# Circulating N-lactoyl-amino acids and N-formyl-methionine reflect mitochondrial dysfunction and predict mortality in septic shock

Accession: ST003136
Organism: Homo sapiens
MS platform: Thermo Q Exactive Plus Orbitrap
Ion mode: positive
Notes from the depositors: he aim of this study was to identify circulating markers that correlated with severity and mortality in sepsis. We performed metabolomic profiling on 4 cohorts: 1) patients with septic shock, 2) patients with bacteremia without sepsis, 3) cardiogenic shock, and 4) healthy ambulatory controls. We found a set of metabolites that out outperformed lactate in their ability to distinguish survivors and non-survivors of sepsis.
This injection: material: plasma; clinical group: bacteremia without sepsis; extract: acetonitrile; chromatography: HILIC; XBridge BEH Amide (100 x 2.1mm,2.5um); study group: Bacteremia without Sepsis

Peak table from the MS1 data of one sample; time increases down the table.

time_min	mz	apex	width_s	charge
6.10	318.900	3.0e5	10	-
6.10	378.062	2.5e5	7	-
6.10	469.935	2.4e5	11	-
6.12	738.917	1.2e6	14	-
6.12	697.915	1.0e6	16	-
6.12	861.922	7.2e5	13	-
6.12	902.923	6.6e5	16	-
6.12	646.912	6.3e5	22	-
6.12	427.945	5.3e5	11	-
6.12	469.448	4.8e5	13	-
6.12	984.926	4.1e5	13	-
6.12	548.079	4.1e5	6	-
6.12	106.971	3.8e5	18	-
6.12	522.430	3.6e5	22	-
6.12	630.082	3.4e5	5	-
6.12	255.986	3.3e5	32	-
6.12	482.906	3.2e5	7	-
6.12	187.083	3.1e5	18	-
6.12	616.413	3.0e5	11	-
6.12	575.411	2.9e5	9	-
6.12	510.936	2.8e5	16	-
6.12	520.945	2.8e5	21	-
6.12	296.918	2.3e5	9	-
6.12	360.946	2.2e5	28	-
6.12	481.915	2.1e5	6	-
6.14	704.953	1.2e6	23	1
6.14	972.945	1.0e6	29	-
6.14	592.452	9.9e5	21	-
6.14	518.966	9.1e5	31	-
6.14	660.964	8.6e5	32	-
6.14	187.007	7.8e5	26	-
6.14	510.449	7.6e5	20	-
6.14	961.467	6.2e5	8	-
6.14	645.435	5.2e5	13	-
6.14	873.901	4.8e5	14	-
6.14	810.916	4.7e5	17	-
6.14	269.149	4.5e5	17	-
6.14	517.990	4.4e5	33	-
6.14	84.556	4.0e5	6	-
6.14	908.984	3.7e5	8	-
6.14	944.425	3.0e5	21	-
6.14	657.415	2.6e5	10	-
6.14	821.420	2.5e5	24	-
6.14	212.972	2.5e5	25	-
6.14	138.013	2.1e5	9	-
6.14	71.658	1.7e5	17	-
6.14	915.403	1.6e5	8	-
6.14	833.401	1.6e5	11	-
6.16	878.961	1.1e6	30	-
6.16	715.457	1.0e6	11	-
6.16	674.456	9.3e5	22	-
6.16	568.992	8.2e5	9	-
6.16	75.444	8.1e5	8	-
6.16	797.460	7.6e5	11	-
6.16	704.980	5.6e5	13	-
6.16	624.930	5.2e5	20	-
6.16	542.927	5.1e5	20	-
6.16	809.440	4.7e5	29	-
6.16	850.442	3.9e5	26	-
6.16	638.514	3.8e5	6	-
6.16	269.031	3.7e5	17	-
6.16	706.933	3.2e5	26	-
6.16	524.953	3.2e5	26	-
6.16	556.008	2.9e5	11	-
6.16	903.424	2.8e5	18	-
6.16	664.998	2.6e5	11	-
6.16	269.987	2.2e5	14	-
6.16	442.950	2.0e5	8	-
6.16	747.001	1.9e5	8	-
6.16	70.326	1.4e5	6	-
6.18	849.940	1.2e6	18	-
6.18	703.476	1.2e6	22	-
6.18	486.488	8.2e5	9	-
6.18	989.984	5.4e5	9	-
6.18	269.144	5.2e5	18	-
6.18	891.444	4.6e5	14	2
6.18	862.424	3.6e5	20	-
6.18	597.512	3.5e5	11	-
6.18	377.945	2.1e5	24	-
6.18	472.940	1.9e5	9	-
6.19	943.925	5.8e5	25	-
6.19	884.021	5.3e5	9	-
6.19	950.960	4.7e5	10	-
6.21	855.000	1.2e6	8	2
6.21	931.943	7.7e5	22	2
6.21	920.465	6.2e5	9	-
6.21	978.004	5.8e5	8	-
6.21	686.436	4.4e5	20	-
6.21	457.467	3.7e5	8	-
6.21	187.023	3.6e5	31	-
6.21	93.667	2.6e5	7	-
6.21	824.970	2.4e5	14	-
6.21	128.963	1.8e5	17	-
6.21	123.003	1.7e5	8	-
6.23	732.498	1.3e6	8	-
6.23	720.015	1.2e6	10	-
6.23	802.018	1.2e6	8	2
6.23	350.979	1.2e6	33	-
6.23	104.989	1.1e6	9	-
6.23	350.984	1.1e6	11	-
6.23	896.001	1.1e6	8	-
6.23	786.954	1.0e6	21	-
6.23	294.964	9.5e5	34	-
6.23	773.500	9.4e5	9	-
6.23	814.500	9.2e5	8	-
6.23	960.965	9.2e5	9	-
6.23	128.949	8.6e5	15	-
6.23	268.975	8.3e5	31	-
6.23	867.483	7.7e5	7	-
6.23	633.454	7.7e5	22	2
6.23	949.987	7.4e5	10	-
6.23	937.003	7.3e5	7	-
6.23	838.462	7.1e5	9	2
6.23	376.967	7.1e5	31	-
6.23	756.458	7.0e5	21	-
6.23	679.515	6.6e5	8	-
6.23	78.107	6.4e5	11	-
6.23	809.942	6.1e5	22	-
6.23	84.556	6.1e5	6	-
6.23	908.484	6.0e5	8	-
6.23	105.000	5.9e5	20	-
6.23	728.915	5.8e5	18	-
6.23	896.502	5.6e5	3	-
6.23	742.967	5.2e5	29	-
6.23	868.956	4.9e5	16	-
6.23	292.943	4.8e5	34	-
6.23	684.925	3.9e5	23	-
6.23	592.953	3.7e5	22	-
6.23	555.000	3.6e5	8	-
6.23	434.984	3.3e5	31	-
6.23	623.954	3.2e5	18	-
6.23	990.485	3.2e5	8	-
6.23	598.990	2.8e5	16	-
6.23	285.975	2.8e5	9	-
6.23	72.220	2.1e5	7	-
6.23	482.906	2.1e5	5	-
6.23	266.612	2.0e5	7	-
6.23	966.524	2.0e5	8	-
6.23	694.987	1.8e5	7	-
6.23	189.003	1.5e5	7	-
6.25	551.451	8.4e5	29	-
6.25	779.918	7.8e5	17	-
6.25	602.922	6.1e5	18	-
6.27	504.888	1.2e6	3	-
6.27	668.894	1.2e6	5	-
6.27	586.891	1.2e6	3	-
6.27	492.907	1.2e6	6	-
6.27	533.909	1.2e6	5	-
6.27	574.911	1.1e6	3	-
6.27	130.958	1.0e6	32	-
6.27	438.916	9.1e5	5	-
6.27	520.919	8.9e5	20	-
6.27	422.885	7.8e5	5	-
6.27	627.893	7.4e5	3	-
6.27	294.939	7.2e5	7	-
6.27	460.924	7.0e5	5	-
6.27	356.913	6.8e5	6	-
6.27	563.933	6.4e5	23	-
6.27	378.921	4.5e5	6	-
6.27	400.903	4.2e5	7	-
6.27	447.108	1.9e5	13	-
6.29	140.068	1.1e6	5	-
6.29	146.118	6.2e5	9	-
6.29	296.918	5.5e5	7	-
6.29	340.882	5.0e5	3	-
6.29	402.882	2.9e5	3	-
6.29	380.900	2.4e5	6	-
6.29	370.999	2.2e5	7	-
6.29	424.864	1.9e5	6	-
6.29	486.864	1.9e5	6	-
6.29	78.956	1.9e5	15	-
6.29	212.936	1.7e5	3	-
6.31	381.079	1.2e6	7	-
6.31	463.016	1.1e6	5	1
6.31	102.091	1.0e6	24	-
6.31	486.977	9.2e5	7	1
6.31	244.079	9.0e5	5	-
6.31	503.008	4.9e5	6	-
6.31	545.019	3.8e5	3	-
6.31	548.978	2.6e5	7	-
6.31	570.960	2.5e5	7	-
6.31	568.980	2.4e5	5	-
6.31	526.970	1.9e5	7	-
6.31	143.118	1.7e5	6	-
6.31	76.076	1.7e5	23	-
6.31	156.069	1.6e5	6	-
6.31	173.128	1.5e5	7	-
6.31	585.011	1.2e5	6	-
6.31	546.998	1.2e5	6	-
6.31	627.021	1.0e5	5	-
6.31	166.107	8.1e4	7	-
6.33	464.996	1.2e6	6	1
6.33	695.073	1.1e6	3	1
6.33	176.103	8.7e5	6	-
6.33	717.055	7.8e5	3	1
6.33	155.043	6.8e5	6	-
6.33	441.034	6.8e5	5	-
6.33	739.037	4.4e5	5	1
6.33	241.129	3.4e5	5	-
6.33	151.048	2.7e5	6	-
6.33	159.113	2.7e5	7	-
6.33	165.051	2.6e5	7	-
6.33	353.023	2.6e5	5	-
6.33	375.005	2.5e5	5	-
6.33	109.060	2.0e5	23	-
6.33	262.081	1.9e5	5	-
6.33	152.032	1.9e5	6	-
6.33	360.150	1.9e5	7	-
6.33	396.987	1.8e5	5	-
6.33	779.029	1.7e5	5	-
6.33	197.053	1.5e5	5	-
6.33	78.765	1.5e5	5	-
6.33	823.019	1.5e5	5	-
6.33	148.060	1.5e5	6	-
6.33	331.111	1.3e5	5	-
6.33	367.991	1.2e5	6	-
6.33	209.073	1.1e5	6	-
6.33	325.112	1.1e5	6	-
6.33	330.098	8.7e4	6	-
6.33	258.110	7.7e4	6	-
6.35	159.076	6.1e5	7	-
6.35	346.009	3.0e5	6	-
6.35	227.064	2.2e5	5	-
6.35	189.087	1.9e5	6	-
6.35	133.061	1.7e5	7	-
6.35	187.071	1.6e5	6	-
6.35	271.090	1.6e5	5	-
6.35	263.056	1.5e5	5	-
6.35	259.061	1.4e5	5	-
6.35	261.077	1.3e5	6	-
6.35	251.100	1.3e5	7	-
6.35	288.087	1.1e5	14	-
6.35	231.066	1.0e5	7	-
6.35	285.069	1.0e5	6	-
6.35	229.050	9.6e4	5	-
6.35	271.078	8.2e4	6	-
6.35	82.052	8.0e4	21	-
6.35	165.063	7.7e4	5	-
6.35	161.129	7.4e4	22	-
6.35	928.983	7.4e4	7	-
6.35	314.147	5.5e4	21	-
6.35	87.055	5.2e4	19	-
6.35	367.121	5.1e4	6	-
6.35	126.103	4.9e4	19	-
6.37	376.142	1.1e6	6	-
6.37	288.119	3.8e5	7	1
6.37	157.074	2.4e5	16	-
6.37	379.150	1.6e5	6	-
6.37	654.942	9.7e4	8	-
6.37	263.088	9.4e4	7	-
6.37	185.032	9.1e4	8	-
6.37	229.129	7.6e4	17	-
6.37	501.199	7.5e4	13	-
6.37	375.139	6.1e4	5	-
6.37	97.076	5.3e4	19	-
6.37	116.107	4.9e4	5	-
6.39	359.124	2.5e5	18	1
6.39	430.162	1.2e5	18	-
6.39	264.090	1.1e5	11	-
6.39	469.089	5.9e4	5	-
6.41	162.112	8.5e5	25	-
6.41	340.882	2.7e5	10	-
6.41	263.124	2.1e5	8	-
6.41	464.883	7.6e4	10	-
6.41	129.139	6.5e4	8	-
6.41	172.172	5.8e4	16	-
6.43	232.129	1.1e5	5	-
6.45	257.074	3.3e5	10	-
6.45	349.110	2.2e5	6	-
6.45	279.056	1.4e5	7	-
6.45	456.223	1.1e5	7	-
6.45	399.127	9.8e4	10	-
6.45	285.119	8.3e4	12	-
6.45	257.062	8.2e4	7	-
6.45	301.038	7.7e4	6	-
6.45	245.113	7.4e4	9	-
6.47	191.066	2.5e5	11	-
6.47	337.153	1.2e5	12	-
6.47	213.048	8.4e4	7	-
6.47	250.892	7.7e4	9	-
6.49	175.119	8.7e4	21	-
6.51	132.077	8.6e5	19	-
6.51	346.020	7.6e5	6	1
6.51	122.081	7.0e5	13	-
6.51	147.113	5.0e5	24	1
6.51	124.087	5.0e5	24	-
6.51	114.066	3.6e5	21	-
6.51	365.203	2.2e5	5	-
6.51	371.187	1.9e5	10	-
6.51	368.002	1.9e5	5	-
6.51	111.055	1.9e5	23	-
6.51	392.116	1.8e5	13	-
6.51	145.097	1.6e5	6	-
6.51	156.071	1.4e5	14	-
6.51	108.056	1.1e5	18	-
6.51	342.017	1.1e5	5	-
6.51	144.102	1.1e5	22	-
6.51	371.223	9.7e4	5	-
6.51	123.055	7.1e4	22	-
6.51	219.098	6.7e4	9	-
6.51	172.096	6.1e4	19	-
6.51	153.159	5.8e4	22	-
6.51	170.085	5.7e4	16	-
6.51	109.076	5.5e4	21	-
6.53	84.044	6.1e5	16	1
6.53	320.035	4.4e5	7	-
6.53	204.913	3.3e5	10	-
6.53	99.055	1.7e5	23	-
6.53	70.065	1.2e5	6	-
6.53	478.980	1.1e5	7	-
6.53	260.074	9.2e4	9	-
6.53	259.140	8.7e4	11	-
6.53	170.087	5.5e4	11	-
6.55	132.066	8.7e5	4	-
6.55	284.870	5.0e5	7	-
6.55	364.171	4.6e5	5	-
6.55	183.965	4.5e5	6	-
6.55	435.017	4.3e5	6	1
6.55	189.087	3.1e5	6	-
6.55	257.933	2.9e5	4	-
6.55	307.113	2.7e5	5	-
6.55	240.906	2.5e5	5	-
6.55	413.035	2.4e5	6	-
6.55	456.998	2.4e5	7	1
6.55	144.934	2.3e5	5	-
6.55	286.103	2.1e5	6	-
6.55	205.082	2.1e5	6	-
6.55	292.103	2.0e5	6	-
6.55	274.092	1.8e5	6	1
6.55	264.884	1.8e5	5	-
6.55	238.092	1.6e5	6	-
6.55	136.022	1.5e5	24	-
6.55	337.142	1.4e5	9	-
6.55	158.913	1.2e5	5	-
6.55	330.599	1.1e5	9	-
6.55	236.090	1.1e5	10	-
6.55	656.201	1.0e5	5	-
6.55	106.050	1.0e5	10	-
6.55	176.067	9.4e4	7	-
6.55	384.832	9.3e4	5	-
6.55	146.045	9.2e4	6	-
6.55	166.916	9.0e4	7	-
6.55	250.988	8.3e4	7	-
6.55	199.181	6.5e4	18	-
6.55	89.035	6.4e4	9	-
6.55	300.844	5.9e4	6	-
6.55	311.124	5.8e4	7	-
6.55	100.039	5.6e4	17	-
6.55	332.145	5.4e4	12	-
6.55	327.008	5.1e4	18	-
6.57	382.837	7.5e5	5	-
6.57	205.118	6.9e5	21	1
6.57	191.103	5.0e5	15	1
6.57	241.070	4.0e5	10	2
6.57	404.819	2.6e5	5	-
6.57	502.786	2.5e5	5	-
6.57	70.065	1.8e5	5	-
6.57	278.862	1.7e5	5	-
6.57	144.982	1.6e5	12	-
6.57	171.076	1.5e5	23	-
6.57	148.061	1.4e5	10	-
6.57	120.066	1.3e5	53	-
6.57	88.039	1.3e5	6	-
6.57	309.129	1.3e5	6	-
6.57	524.769	1.2e5	5	-
6.57	375.187	1.2e5	9	-
6.57	192.050	1.1e5	6	-
6.57	454.155	1.0e5	5	-
6.57	91.054	9.9e4	23	-
6.57	363.223	9.4e4	6	-
6.57	138.055	8.6e4	14	-
6.57	135.096	7.6e4	18	-
6.57	214.032	6.7e4	11	-
6.57	398.811	6.7e4	5	-
6.57	576.947	6.1e4	6	-
6.57	136.062	5.9e4	19	-
6.57	90.091	5.8e4	21	-
6.57	279.102	5.4e4	10	-
6.57	194.103	5.3e4	10	-
6.59	241.130	4.6e5	7	1
6.59	75.055	3.9e5	17	-
6.59	286.140	3.8e5	6	1
6.59	231.098	3.3e5	6	-
6.59	306.852	3.1e5	7	-
6.59	157.061	2.7e5	29	-
6.59	104.071	2.6e5	16	-
6.59	125.071	1.8e5	21	-
6.59	93.065	1.6e5	28	-
6.59	261.108	1.4e5	5	-
6.59	305.098	1.3e5	5	-
6.59	230.116	1.2e5	6	-
6.59	302.135	9.9e4	7	-
6.59	448.783	9.6e4	6	-
6.59	98.071	6.3e4	17	-
6.59	214.090	5.7e4	19	-
6.61	180.088	7.4e5	6	1
6.61	246.924	2.1e5	10	-
6.61	365.174	9.4e4	7	-
6.63	178.059	1.1e6	4	-
6.63	122.081	9.2e5	6	1
